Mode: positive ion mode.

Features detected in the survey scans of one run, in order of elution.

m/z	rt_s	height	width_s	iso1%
707.475	975	5.1e1	3	-
446.330	975	5.1e1	3	-
528.529	975	4.6e1	4	-
563.501	975	1.3e2	3	-
357.255	975	1.3e2	10	23
549.491	975	1.1e2	10	-
466.412	975	9.5e1	14	-
616.447	975	9.0e1	8	-
543.437	975	9.0e1	4	-
595.568	975	8.2e1	7	-
478.412	975	8.0e1	5	-
380.311	975	7.9e1	4	41
513.382	975	7.5e1	4	-
555.534	975	7.3e1	4	-
433.335	975	6.8e1	14	-
541.424	975	6.6e1	14	-
688.638	975	6.6e1	5	-
631.571	975	6.5e1	4	-
408.348	975	5.9e1	13	-
419.309	975	5.2e1	5	-
660.464	975	5.1e1	5	-
514.401	975	4.9e1	5	-
702.663	975	4.3e1	11	-
102.075	975	3.7e1	4	-
531.414	976	1.2e2	9	-
584.474	976	1.2e2	8	-
565.529	976	1.1e2	13	-
624.612	976	1.0e2	6	-
441.343	976	9.7e1	6	-
644.588	976	9.2e1	23	-
491.407	976	9.0e1	3	-
530.439	976	8.9e1	12	-
380.317	976	8.8e1	9	-
533.464	976	8.7e1	14	-
517.424	976	7.8e1	10	-
102.083	976	5.9e1	6	-
439.378	976	5.7e1	7	-
394.337	976	5.7e1	4	-
448.371	976	5.5e1	7	-
460.361	976	5.4e1	3	-
